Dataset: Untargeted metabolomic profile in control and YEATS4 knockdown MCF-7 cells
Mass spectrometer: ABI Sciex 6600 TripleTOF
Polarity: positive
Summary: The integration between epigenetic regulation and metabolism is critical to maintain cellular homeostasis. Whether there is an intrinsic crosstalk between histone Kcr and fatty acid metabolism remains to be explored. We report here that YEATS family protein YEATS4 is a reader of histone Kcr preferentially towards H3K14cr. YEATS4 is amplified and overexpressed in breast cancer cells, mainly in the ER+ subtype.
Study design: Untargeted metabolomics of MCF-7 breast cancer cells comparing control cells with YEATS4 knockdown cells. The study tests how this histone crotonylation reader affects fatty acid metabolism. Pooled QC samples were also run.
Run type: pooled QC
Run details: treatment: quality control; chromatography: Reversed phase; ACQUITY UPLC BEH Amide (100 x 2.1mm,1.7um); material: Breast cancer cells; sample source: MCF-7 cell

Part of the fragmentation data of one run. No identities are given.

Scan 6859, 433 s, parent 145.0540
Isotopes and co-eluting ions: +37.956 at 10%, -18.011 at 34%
43.020 ... 23
50.006 ... 23
52.038 ... 23
53.981 ... 23
55.022 ... 23
59.045 ... 23
62.932 ... 999
65.071 ... 23
66.092 ... 23
68.965 ... 27
70.066 ... 23
71.066 ... 23
72.083 ... 23
73.033 ... 23
74.011 ... 23
77.967 ... 23
80.976 ... 23
82.030 ... 27
86.060 ... 27
103.959 ... 135
121.969 ... 54
131.966 ... 81

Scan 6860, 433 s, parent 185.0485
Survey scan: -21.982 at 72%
45.035 ... 200
62.930 ... 799
69.069 ... 200
71.056 ... 200
72.076 ... 799
83.066 ... 400
83.998 ... 200
87.104 ... 999
98.988 ... 599
100.898 ... 200
102.969 ... 400
108.064 ... 200
110.082 ... 200
111.055 ... 200
112.040 ... 200
120.025 ... 171
121.009 ... 171
125.002 ... 999
126.008 ... 400
127.063 ... 200
128.110 ... 200
172.874 ... 200

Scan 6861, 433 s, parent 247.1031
44.052 ... 21
70.068 ... 83
84.046 ... 45
112.043 ... 71
115.092 ... 21
116.075 ... 27
119.038 ... 34
121.080 ... 21
132.081 ... 21
136.067 ... 999
148.067 ... 85
149.076 ... 92
174.083 ... 27
176.063 ... 27
190.081 ... 27
202.082 ... 21
230.078 ... 34

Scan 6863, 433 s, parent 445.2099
70.065 ... 323
85.029 ... 645
98.988 ... 999
112.055 ... 807
130.050 ... 161
133.068 ... 161
136.054 ... 161
140.067 ... 161
143.833 ... 161
144.069 ... 161
148.062 ... 484
152.068 ... 161
153.059 ... 323
169.107 ... 323
181.106 ... 323
199.114 ... 645
209.102 ... 323
219.114 ... 323
223.093 ... 645
227.114 ... 645
374.176 ... 323
445.210 ... 484

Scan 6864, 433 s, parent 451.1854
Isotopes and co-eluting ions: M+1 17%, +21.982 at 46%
84.045 ... 166
126.055 ... 999
136.071 ... 221
137.064 ... 55
138.057 ... 111
138.923 ... 55
146.039 ... 55
155.806 ... 55
160.061 ... 55
167.086 ... 111
168.067 ... 55
185.059 ... 111
186.091 ... 111
188.073 ... 111
201.098 ... 111
204.099 ... 424
210.266 ... 111
213.065 ... 111
230.085 ... 111
231.070 ... 310
248.098 ... 277
410.001 ... 111

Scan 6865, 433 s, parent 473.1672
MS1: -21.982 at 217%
60.049 ... 200
70.068 ... 200
72.080 ... 200
84.052 ... 200
91.049 ... 400
97.027 ... 400
123.057 ... 799
126.059 ... 400
129.100 ... 200
136.064 ... 200
166.062 ... 400
212.051 ... 400
243.101 ... 999
248.174 ... 400
264.117 ... 400
270.074 ... 400
274.108 ... 400
314.103 ... 400
353.111 ... 400
358.144 ... 799
450.033 ... 400
455.160 ... 400

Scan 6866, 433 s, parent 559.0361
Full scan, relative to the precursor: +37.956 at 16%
70.069 ... 63
110.982 ... 63
119.840 ... 63
136.067 ... 126
136.943 ... 189
180.097 ... 63
196.956 ... 63
212.109 ... 63
234.917 ... 126
240.106 ... 63
248.725 ... 63
253.131 ... 63
265.102 ... 63
268.946 ... 63
274.038 ... 63
280.980 ... 63
298.161 ... 63
298.996 ... 999
348.082 ... 126
396.976 ... 953
461.053 ... 315
473.169 ... 252

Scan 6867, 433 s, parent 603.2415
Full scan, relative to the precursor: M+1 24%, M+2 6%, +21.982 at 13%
70.070 ... 71
147.082 ... 71
258.162 ... 71
259.107 ... 143
273.113 ... 71
278.920 ... 71
291.138 ... 71
298.991 ... 71
309.146 ... 107
327.132 ... 999
344.158 ... 71
345.147 ... 143
357.235 ... 71
359.203 ... 107
374.165 ... 107
375.174 ... 143
396.985 ... 107
409.250 ... 71
422.938 ... 71
423.115 ... 71
456.183 ... 107
603.244 ... 576

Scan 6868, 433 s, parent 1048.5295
172.051 ... 60
216.147 ... 60
225.064 ... 60
240.139 ... 60
291.121 ... 60
296.094 ... 60
296.755 ... 60
309.146 ... 60
327.132 ... 179
345.144 ... 60
350.175 ... 60
426.864 ... 60
428.020 ... 60
436.285 ... 60
456.201 ... 60
500.283 ... 60
530.294 ... 60
565.815 ... 60
585.204 ... 60
603.261 ... 119
603.371 ... 119
1048.517 ... 999

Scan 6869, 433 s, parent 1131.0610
86.100 ... 107
226.122 ... 166
272.176 ... 839
273.169 ... 183
371.181 ... 107
389.186 ... 133
470.245 ... 733
471.248 ... 158
488.261 ... 477
489.255 ... 133
497.295 ... 947
498.289 ... 288
568.328 ... 999
569.327 ... 286
570.350 ... 80
699.386 ... 164
913.502 ... 80
1048.508 ... 419
1048.849 ... 133
1128.783 ... 133
1128.911 ... 107
1131.060 ... 107

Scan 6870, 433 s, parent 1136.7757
270.121 ... 310
272.171 ... 954
353.161 ... 310
470.239 ... 999
471.233 ... 619
488.261 ... 774
497.289 ... 774
498.289 ... 310
501.441 ... 310
568.338 ... 907
569.337 ... 774
914.513 ... 310
927.508 ... 464
1014.490 ... 310
1131.046 ... 310
1131.240 ... 310
1131.377 ... 464
1131.514 ... 464
1131.642 ... 310
1133.387 ... 310
1134.636 ... 464
1136.772 ... 619

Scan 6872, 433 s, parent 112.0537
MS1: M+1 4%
40.021 ... 87
41.039 ... 87
42.039 ... 101
43.031 ... 202
43.969 ... 87
45.923 ... 87
49.947 ... 87
50.076 ... 87
52.016 ... 202
53.041 ... 87
54.011 ... 87
57.973 ... 87
63.024 ... 87
67.030 ... 303
68.015 ... 404
69.051 ... 202
71.028 ... 87
74.053 ... 87
84.057 ... 101
94.045 ... 404
95.026 ... 999
112.054 ... 404

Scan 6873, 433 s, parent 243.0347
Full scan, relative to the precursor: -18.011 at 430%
43.018 ... 333
49.949 ... 333
67.029 ... 333
69.033 ... 333
70.067 ... 666
72.083 ... 666
79.057 ... 333
83.007 ... 333
85.067 ... 333
93.049 ... 333
95.024 ... 333
97.031 ... 666
98.988 ... 999
100.975 ... 333
109.028 ... 666
110.019 ... 333
127.037 ... 333
135.089 ... 666
137.097 ... 333
139.985 ... 333
153.884 ... 333
180.112 ... 666

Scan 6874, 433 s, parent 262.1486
56.049 ... 49
57.035 ... 49
60.086 ... 49
69.034 ... 49
70.067 ... 97
71.075 ... 97
74.028 ... 49
80.980 ... 49
84.082 ... 999
85.030 ... 97
86.095 ... 546
88.041 ... 49
97.037 ... 49
98.985 ... 303
104.107 ... 49
129.105 ... 146
134.102 ... 97
142.040 ... 97
158.953 ... 146
184.973 ... 940
202.988 ... 146
210.077 ... 97

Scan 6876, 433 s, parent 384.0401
59.050 ... 24
62.946 ... 24
95.028 ... 24
97.029 ... 79
112.054 ... 999
136.064 ... 35
172.023 ... 35
180.983 ... 24
216.096 ... 24
234.107 ... 24
254.976 ... 24
270.014 ... 47
283.016 ... 24

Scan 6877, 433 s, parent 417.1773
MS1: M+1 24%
70.066 ... 999
72.086 ... 92
73.084 ... 92
85.060 ... 92
102.038 ... 92
112.057 ... 92
115.094 ... 92
116.073 ... 92
127.089 ... 183
136.064 ... 183
155.086 ... 859
171.064 ... 183
180.092 ... 183
187.082 ... 183
199.074 ... 183
213.102 ... 183
227.110 ... 183
245.097 ... 183
284.133 ... 366
320.137 ... 183
360.152 ... 183
417.177 ... 275

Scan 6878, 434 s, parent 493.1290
72.083 ... 176
112.054 ... 196
170.062 ... 999
177.036 ... 25
324.079 ... 50

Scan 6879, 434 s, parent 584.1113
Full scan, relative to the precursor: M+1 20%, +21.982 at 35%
97.030 ... 44
112.054 ... 999
170.068 ... 44
211.035 ... 29
231.051 ... 29
277.073 ... 29
324.069 ... 619
405.033 ... 29
475.133 ... 29
492.134 ... 29

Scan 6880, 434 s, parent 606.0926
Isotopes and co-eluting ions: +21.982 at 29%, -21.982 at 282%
50.911 ... 34
70.068 ... 69
97.029 ... 34
112.057 ... 69
119.015 ... 69
134.039 ... 34
183.211 ... 34
199.072 ... 34
235.009 ... 34
249.735 ... 34
266.089 ... 34
275.758 ... 34
281.989 ... 34
287.683 ... 34
294.105 ... 34
297.004 ... 34
299.988 ... 34
302.872 ... 34
305.028 ... 34
324.066 ... 103
346.056 ... 999
444.033 ... 137

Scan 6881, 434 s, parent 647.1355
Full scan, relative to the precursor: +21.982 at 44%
79.045 ... 64
86.109 ... 64
112.055 ... 747
136.079 ... 64
164.899 ... 64
183.120 ... 64
250.119 ... 64
274.778 ... 64
324.071 ... 999
326.967 ... 64
329.052 ... 64
346.053 ... 418
354.861 ... 64
387.026 ... 64
387.181 ... 64
428.008 ... 64
443.980 ... 64
455.184 ... 64
479.182 ... 64
485.005 ... 64
553.186 ... 128
558.059 ... 128

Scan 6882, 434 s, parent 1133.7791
101.073 ... 90
226.132 ... 134
272.166 ... 999
273.178 ... 134
324.074 ... 90
371.172 ... 179
372.172 ... 90
389.191 ... 134
470.247 ... 560
488.248 ... 424
489.261 ... 134
497.295 ... 748
498.292 ... 224
568.331 ... 726
569.350 ... 224
699.386 ... 224
700.393 ... 134
927.495 ... 303
1131.206 ... 179
1131.353 ... 349
1131.499 ... 486
1131.646 ... 179

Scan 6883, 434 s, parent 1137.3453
144.114 ... 151
272.166 ... 377
273.176 ... 151
318.008 ... 151
389.183 ... 151
470.247 ... 377
488.257 ... 226
497.289 ... 226
568.335 ... 412
1129.331 ... 151
1131.358 ... 226
1131.466 ... 226
1131.660 ... 151
1131.769 ... 151
1133.921 ... 226
1134.068 ... 226
1134.210 ... 226
1134.361 ... 226
1134.475 ... 151
1134.631 ... 151
1134.915 ... 226
1137.350 ... 999

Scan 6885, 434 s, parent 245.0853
70.067 ... 475
80.050 ... 158
84.048 ... 317
86.100 ... 158
88.023 ... 317
102.971 ... 158
108.048 ... 158
112.055 ... 158
114.036 ... 317
134.044 ... 317
139.059 ... 158
142.041 ... 999
142.982 ... 136
150.174 ... 136
151.052 ... 136
156.011 ... 317
158.020 ... 158
170.038 ... 317
182.030 ... 317
201.866 ... 317
202.221 ... 158
227.991 ... 158

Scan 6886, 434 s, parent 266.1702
56.053 ... 250
57.071 ... 250
59.051 ... 250
70.071 ... 250
71.017 ... 500
78.986 ... 250
81.033 ... 250
84.086 ... 250
85.030 ... 500
95.086 ... 250
97.034 ... 250
98.065 ... 250
99.046 ... 250
100.077 ... 500
101.062 ... 999
104.111 ... 749
118.911 ... 250
122.076 ... 500
123.078 ... 500
126.057 ... 500
136.067 ... 999
266.173 ... 999

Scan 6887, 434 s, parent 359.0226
55.055 ... 99
70.068 ... 999
72.082 ... 99
84.081 ... 199
85.085 ... 99
88.021 ... 99
98.983 ... 99
123.058 ... 199
129.105 ... 298
130.098 ... 99
132.045 ... 99
134.032 ... 99
136.066 ... 99
136.931 ... 199
147.122 ... 298
156.076 ... 99
185.093 ... 199
196.958 ... 199
244.186 ... 199
262.149 ... 199
341.142 ... 199
342.101 ... 199

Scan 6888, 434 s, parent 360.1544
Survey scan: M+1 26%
70.068 ... 999
71.073 ... 31
81.028 ... 31
84.081 ... 62
88.021 ... 31
106.124 ... 31
109.033 ... 62
115.094 ... 31
123.066 ... 31
127.040 ... 62
129.055 ... 31
130.050 ... 31
134.088 ... 31
136.046 ... 31
141.110 ... 31
145.045 ... 31
147.117 ... 31
185.099 ... 124
213.104 ... 93
231.100 ... 62
245.083 ... 62
263.098 ... 62

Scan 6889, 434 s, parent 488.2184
65.963 ... 161
70.067 ... 999
84.050 ... 161
110.070 ... 161
112.055 ... 161
115.086 ... 161
127.091 ... 323
129.106 ... 161
130.039 ... 161
137.168 ... 161
148.065 ... 161
155.084 ... 484
182.081 ... 323
244.096 ... 323
245.090 ... 323
270.111 ... 323
313.164 ... 323
341.173 ... 323
373.154 ... 323
417.234 ... 323
444.228 ... 323
470.201 ... 323

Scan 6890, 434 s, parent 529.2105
64.888 ... 250
70.066 ... 500
72.081 ... 250
130.052 ... 250
136.075 ... 250
170.064 ... 749
183.097 ... 250
185.055 ... 250
212.981 ... 250
222.086 ... 250
223.074 ... 500
224.072 ... 250
227.109 ... 250
252.281 ... 250
268.987 ... 250
330.161 ... 250
338.094 ... 250
348.953 ... 250
360.154 ... 999
366.966 ... 250
374.159 ... 250
488.223 ... 500

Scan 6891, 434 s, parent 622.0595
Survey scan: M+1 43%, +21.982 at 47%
70.064 ... 267
120.077 ... 134
136.067 ... 134
145.155 ... 134
169.839 ... 134
206.063 ... 134
213.131 ... 134
246.070 ... 134
247.987 ... 401
263.105 ... 134
310.197 ... 134
320.982 ... 134
346.053 ... 134
360.162 ... 134
362.018 ... 799
368.092 ... 134
371.863 ... 134
372.128 ... 134
374.140 ... 134
410.043 ... 267
460.003 ... 999
532.071 ... 267

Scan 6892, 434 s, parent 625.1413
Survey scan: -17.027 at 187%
70.041 ... 79
97.031 ... 79
98.067 ... 79
112.053 ... 318
120.066 ... 79
128.167 ... 79
133.048 ... 79
144.067 ... 79
168.072 ... 79
182.800 ... 79
186.085 ... 159
204.094 ... 999
228.877 ... 79
229.073 ... 79
247.008 ... 79
262.146 ... 79
295.113 ... 159
300.930 ... 79
305.001 ... 79
324.066 ... 484
460.003 ... 159
622.373 ... 159

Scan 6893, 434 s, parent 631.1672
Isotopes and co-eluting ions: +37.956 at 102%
62.063 ... 89
70.066 ... 89
112.053 ... 999
113.054 ... 89
134.001 ... 89
179.059 ... 89
188.906 ... 89
227.086 ... 89
258.119 ... 89
277.120 ... 89
308.094 ... 266
324.079 ... 266
329.010 ... 89
330.082 ... 177
332.727 ... 89
348.126 ... 89
354.122 ... 89
370.055 ... 177
371.061 ... 177
385.035 ... 89
427.014 ... 266
428.016 ... 177

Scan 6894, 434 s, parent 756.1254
85.954 ... 500
111.873 ... 999
112.055 ... 500
120.084 ... 999
162.817 ... 500
174.044 ... 500
185.067 ... 500
244.123 ... 500
308.109 ... 999
316.133 ... 500
324.058 ... 500
348.082 ... 500
374.235 ... 500
405.242 ... 500
499.594 ... 500
581.238 ... 500
593.630 ... 500
631.232 ... 500
631.345 ... 999
664.421 ... 500
671.303 ... 500
678.807 ... 500

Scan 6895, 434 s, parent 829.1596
70.069 ... 250
86.099 ... 749
130.066 ... 500
133.059 ... 250
159.098 ... 999
165.061 ... 250
169.101 ... 250
170.108 ... 250
182.087 ... 749
188.098 ... 250
201.124 ... 250
228.119 ... 250
261.135 ... 250
272.168 ... 250
293.170 ... 250
297.195 ... 250
298.175 ... 500
350.190 ... 500
351.198 ... 500
421.225 ... 500
560.837 ... 500
756.415 ... 500

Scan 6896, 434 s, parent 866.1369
70.042 ... 333
136.077 ... 666
195.012 ... 333
253.110 ... 333
283.125 ... 333
290.148 ... 666
341.719 ... 333
346.045 ... 666
350.151 ... 333
354.186 ... 333
398.290 ... 333
420.211 ... 333
425.018 ... 333
450.428 ... 333
460.271 ... 333
546.440 ... 333
585.335 ... 333
606.076 ... 999
609.833 ... 333
634.290 ... 333
648.402 ... 333
860.768 ... 666

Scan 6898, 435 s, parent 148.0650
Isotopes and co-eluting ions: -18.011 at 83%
41.042 ... 34
44.041 ... 29
45.037 ... 34
46.997 ... 69
48.985 ... 29
49.996 ... 29
56.054 ... 430
57.058 ... 69
59.933 ... 29
62.935 ... 29
64.933 ... 34
71.947 ... 29
74.009 ... 172
74.992 ... 29
78.001 ... 29
78.986 ... 29
84.047 ... 999
85.051 ... 458
85.963 ... 29
87.894 ... 29
102.054 ... 69
106.909 ... 103

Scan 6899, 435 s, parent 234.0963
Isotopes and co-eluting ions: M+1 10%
56.050 ... 92
78.035 ... 21
80.053 ... 66
83.037 ... 60
84.046 ... 106
106.030 ... 48
111.049 ... 21
123.058 ... 999

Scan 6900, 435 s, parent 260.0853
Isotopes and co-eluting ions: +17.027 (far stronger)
43.018 ... 26
56.050 ... 78
57.037 ... 26
68.043 ... 26
72.082 ... 52
73.029 ... 26
78.036 ... 26
80.053 ... 52
83.040 ... 26
84.046 ... 104
85.027 ... 26
86.100 ... 26
93.073 ... 52
97.030 ... 52
98.981 ... 405
104.113 ... 52
106.033 ... 78
109.033 ... 78
123.058 ... 999
127.007 ... 52
155.072 ... 52
168.071 ... 52

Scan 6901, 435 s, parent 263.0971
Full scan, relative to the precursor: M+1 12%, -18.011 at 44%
56.050 ... 58
70.032 ... 78
74.027 ... 78
84.047 ... 999
85.084 ... 39
86.102 ... 39
87.101 ... 39
88.039 ... 134
102.058 ... 264
116.038 ... 58
130.053 ... 78
134.047 ... 170
136.044 ... 39
154.062 ... 39
157.066 ... 58
164.038 ... 39
181.064 ... 58
182.055 ... 39
200.101 ... 39
219.127 ... 39

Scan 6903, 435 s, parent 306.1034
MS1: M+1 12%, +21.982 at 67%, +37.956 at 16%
70.030 ... 148
76.040 ... 90
84.046 ... 853
88.041 ... 947
92.017 ... 90
102.059 ... 542
130.052 ... 999
131.047 ... 478
136.041 ... 240
148.063 ... 612
153.069 ... 90
164.038 ... 177
177.042 ... 130
179.054 ... 112
181.066 ... 112
182.051 ... 90
185.065 ... 464
186.028 ... 112
197.065 ... 112
199.076 ... 90
203.068 ... 112
217.086 ... 90

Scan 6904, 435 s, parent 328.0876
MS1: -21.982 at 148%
72.081 ... 311
84.047 ... 311
88.040 ... 466
98.986 ... 466
130.055 ... 311
131.047 ... 311
138.060 ... 311
148.063 ... 466
152.038 ... 311
153.071 ... 311
156.031 ... 777
164.045 ... 311
170.051 ... 311
179.052 ... 311
181.032 ... 311
182.011 ... 466
196.074 ... 311
199.041 ... 999
264.132 ... 311
285.077 ... 777
311.057 ... 311
328.086 ... 466

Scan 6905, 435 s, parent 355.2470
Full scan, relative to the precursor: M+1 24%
46.065 ... 54
70.068 ... 108
72.082 ... 108
81.073 ... 54
82.073 ... 54
84.081 ... 999
84.888 ... 54
95.044 ... 54
98.029 ... 54
102.090 ... 54
108.041 ... 54
109.033 ... 54
124.011 ... 54
130.052 ... 108
131.163 ... 54
146.115 ... 54
153.052 ... 54
155.095 ... 108
156.031 ... 108
163.054 ... 54
204.036 ... 292
213.133 ... 108

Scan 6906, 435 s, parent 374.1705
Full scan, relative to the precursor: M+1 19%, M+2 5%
46.066 ... 30
70.068 ... 999
75.053 ... 30
84.047 ... 90
85.087 ... 30
97.030 ... 30
102.055 ... 30
104.108 ... 30
110.069 ... 30
129.105 ... 60
130.052 ... 60
136.064 ... 60
148.065 ... 90
172.114 ... 60
199.116 ... 217
227.108 ... 120
241.098 ... 90
245.123 ... 60
246.121 ... 60
259.106 ... 207
329.177 ... 60
355.248 ... 60

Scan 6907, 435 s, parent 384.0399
46.065 ... 36
70.067 ... 143
72.085 ... 36
95.030 ... 36
97.031 ... 143
109.070 ... 36
110.073 ... 36
112.054 ... 999
123.063 ... 71
136.067 ... 107
156.977 ... 36
158.955 ... 36
172.023 ... 107
179.141 ... 36
180.981 ... 71
182.085 ... 36
199.116 ... 71
234.103 ... 143
251.992 ... 71
254.985 ... 71
268.050 ... 107
270.000 ... 179

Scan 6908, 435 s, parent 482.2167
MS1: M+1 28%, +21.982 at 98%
70.062 ... 110
75.046 ... 110
84.052 ... 110
110.072 ... 221
112.055 ... 110
116.068 ... 110
123.058 ... 331
126.057 ... 620
129.046 ... 110
133.063 ... 886
136.066 ... 110
168.076 ... 221
172.020 ... 110
181.102 ... 110
182.083 ... 110
186.082 ... 221
198.090 ... 110
204.095 ... 999
235.104 ... 110
282.121 ... 110
336.151 ... 221
362.024 ... 331

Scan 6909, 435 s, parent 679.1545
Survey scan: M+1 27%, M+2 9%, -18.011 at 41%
120.072 ... 130
123.057 ... 130
136.067 ... 260
186.083 ... 130
221.130 ... 130
227.080 ... 130
235.074 ... 195
245.086 ... 130
283.068 ... 130
288.127 ... 195
316.129 ... 195
317.134 ... 130
348.082 ... 971
387.181 ... 195
388.169 ... 260
428.058 ... 999
486.250 ... 130
500.085 ... 499
539.080 ... 195
540.073 ... 358
557.107 ... 195
662.131 ... 195

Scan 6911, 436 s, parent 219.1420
46.066 ... 97
70.069 ... 195
82.068 ... 97
83.076 ... 97
84.080 ... 999
98.985 ... 195
100.025 ... 97
110.063 ... 97
123.092 ... 97
130.090 ... 97
134.883 ... 83
136.932 ... 97
137.895 ... 83
138.898 ... 83
145.079 ... 83
145.821 ... 83
146.064 ... 97
149.139 ... 83
150.110 ... 83
153.015 ... 83
156.071 ... 195
193.219 ... 97

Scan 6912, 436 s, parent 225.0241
44.052 ... 90
56.048 ... 180
57.048 ... 45
70.066 ... 340
74.094 ... 45
79.054 ... 45
82.067 ... 90
83.008 ... 45
84.083 ... 225
86.064 ... 45
87.097 ... 45
88.024 ... 280
89.029 ... 90
90.018 ... 999
95.017 ... 45
96.081 ... 876
97.048 ... 45
98.985 ... 225
113.109 ... 90
136.023 ... 483
139.127 ... 135
208.194 ... 135

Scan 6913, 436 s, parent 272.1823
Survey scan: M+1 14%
43.044 ... 96
60.057 ... 385
65.917 ... 96
69.074 ... 96
70.066 ... 999
72.080 ... 385
75.028 ... 481
83.060 ... 96
84.046 ... 96
98.058 ... 192
112.092 ... 385
116.073 ... 481
119.085 ... 192
153.080 ... 192
158.100 ... 192
168.014 ... 192
169.067 ... 192
175.125 ... 990
178.992 ... 192
181.990 ... 289
197.061 ... 192
213.129 ... 192

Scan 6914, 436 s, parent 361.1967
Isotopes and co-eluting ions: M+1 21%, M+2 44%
70.069 ... 200
91.981 ... 200
102.052 ... 200
115.089 ... 799
116.071 ... 400
128.037 ... 200
129.069 ... 400
130.092 ... 400
134.992 ... 200
136.066 ... 200
140.085 ... 200
141.071 ... 200
158.098 ... 400
175.128 ... 599
187.078 ... 400
198.951 ... 999
223.074 ... 400
237.108 ... 400
254.135 ... 400
256.111 ... 400
281.097 ... 400
343.086 ... 400

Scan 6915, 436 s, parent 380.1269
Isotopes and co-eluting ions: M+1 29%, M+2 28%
72.082 ... 333
76.023 ... 666
84.042 ... 333
86.103 ... 333
102.045 ... 333
120.071 ... 999
130.036 ... 333
136.064 ... 666
138.058 ... 666
141.075 ... 333
143.124 ... 333
148.053 ... 999
152.055 ... 666
156.073 ... 333
187.110 ... 333
194.066 ... 333
216.035 ... 333
233.087 ... 333
258.207 ... 333
261.107 ... 333
264.082 ... 333
301.050 ... 333

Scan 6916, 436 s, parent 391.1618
43.056 ... 70
57.071 ... 211
58.906 ... 70
60.044 ... 70
70.066 ... 141
71.086 ... 141
84.086 ... 141
88.083 ... 70
100.052 ... 70
102.056 ... 211
115.088 ... 141
130.061 ... 211
148.065 ... 141
149.029 ... 999
150.057 ... 141
152.048 ... 141
167.039 ... 141
227.124 ... 716
245.127 ... 211
262.155 ... 352
287.164 ... 141
373.146 ... 141

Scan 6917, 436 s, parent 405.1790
70.066 ... 250
83.062 ... 250
84.047 ... 999
85.054 ... 500
97.027 ... 500
101.076 ... 250
102.059 ... 749
123.063 ... 250
129.071 ... 500
130.055 ... 250
136.061 ... 749
147.080 ... 250
148.072 ... 749
167.088 ... 250
179.052 ... 500
212.114 ... 999
240.110 ... 500
241.095 ... 749
258.109 ... 500
259.095 ... 500
387.158 ... 500
391.203 ... 999

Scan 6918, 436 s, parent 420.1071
71.090 ... 184
72.084 ... 184
81.031 ... 368
104.112 ... 184
112.052 ... 184
149.029 ... 184
171.835 ... 184
208.087 ... 999
227.078 ... 184
230.122 ... 184
258.118 ... 184
271.100 ... 158
273.066 ... 158
273.798 ... 158
275.928 ... 158
279.238 ... 158
281.939 ... 184
285.276 ... 158
286.300 ... 158
287.731 ... 184
369.141 ... 184
402.203 ... 368

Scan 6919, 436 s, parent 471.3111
72.081 ... 999
82.067 ... 102
97.031 ... 204
110.078 ... 204
111.051 ... 102
123.061 ... 102
127.088 ... 102
130.050 ... 102
134.026 ... 102
147.085 ... 204
170.062 ... 204
193.103 ... 204
208.073 ... 306
225.100 ... 510
237.095 ... 408
238.078 ... 204
274.093 ... 204
291.130 ... 204
374.167 ... 204
387.133 ... 204
435.175 ... 204
471.317 ... 508

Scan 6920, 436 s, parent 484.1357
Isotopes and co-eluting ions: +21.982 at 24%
76.039 ... 333
100.060 ... 333
130.053 ... 999
133.066 ... 666
134.000 ... 333
152.064 ... 333
156.071 ... 333
177.038 ... 999
209.006 ... 666
211.025 ... 333
217.838 ... 333
223.086 ... 333
225.100 ... 999
227.116 ... 333
231.059 ... 666
235.030 ... 333
257.092 ... 333
272.156 ... 333
309.964 ... 666
355.088 ... 999
369.236 ... 999
424.013 ... 999

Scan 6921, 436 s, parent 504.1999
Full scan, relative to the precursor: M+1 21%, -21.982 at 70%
59.053 ... 67
88.880 ... 67
115.088 ... 133
123.058 ... 133
126.032 ... 67
129.105 ... 133
136.069 ... 266
137.059 ... 67
147.076 ... 67
156.039 ... 67
175.011 ... 67
184.078 ... 67
186.102 ... 67
213.127 ... 67
236.939 ... 133
238.080 ... 67
289.105 ... 332
310.184 ... 133
358.148 ... 133
389.168 ... 266
487.173 ... 200
504.194 ... 999

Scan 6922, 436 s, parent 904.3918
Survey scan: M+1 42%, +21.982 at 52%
117.044 ... 35
126.054 ... 35
130.055 ... 35
135.134 ... 35
161.818 ... 35
173.997 ... 35
186.089 ... 35
204.094 ... 70
230.118 ... 35
248.129 ... 349
253.117 ... 35
274.112 ... 35
292.114 ... 70
366.166 ... 70
433.204 ... 105
451.225 ... 999
454.191 ... 70
504.200 ... 70
613.290 ... 174
644.086 ... 70
657.271 ... 304
886.388 ... 70

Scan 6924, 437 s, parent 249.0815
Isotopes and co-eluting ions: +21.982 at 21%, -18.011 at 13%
43.020 ... 138
58.066 ... 69
66.969 ... 69
70.033 ... 458
72.083 ... 561
73.088 ... 276
74.029 ... 207
82.029 ... 69
84.086 ... 69
88.041 ... 999
96.048 ... 69
97.042 ... 276
98.033 ... 69
99.010 ... 69
116.033 ... 138
124.045 ... 207
125.035 ... 69
126.032 ... 69
134.050 ... 276
143.050 ... 138
150.026 ... 276
189.055 ... 138

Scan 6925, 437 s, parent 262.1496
41.912 ... 26
56.051 ... 26
60.062 ... 26
70.066 ... 52
71.076 ... 78
74.021 ... 26
78.984 ... 26
84.083 ... 999
85.029 ... 26
86.099 ... 295
88.046 ... 26
97.038 ... 26
98.037 ... 26
130.088 ... 52
139.092 ... 52
158.953 ... 78
166.963 ... 52
182.087 ... 52
184.973 ... 526
202.983 ... 52
244.041 ... 52
245.132 ... 52

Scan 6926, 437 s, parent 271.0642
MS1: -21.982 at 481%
70.066 ... 666
71.017 ... 333
73.082 ... 333
83.063 ... 333
84.091 ... 333
85.026 ... 333
86.099 ... 666
91.053 ... 333
92.074 ... 333
95.063 ... 333
109.870 ... 333
110.076 ... 999
123.058 ... 999
150.057 ... 333
152.080 ... 999
159.155 ... 285
159.819 ... 285
166.059 ... 333
176.108 ... 333
184.965 ... 666
212.098 ... 333
242.735 ... 333
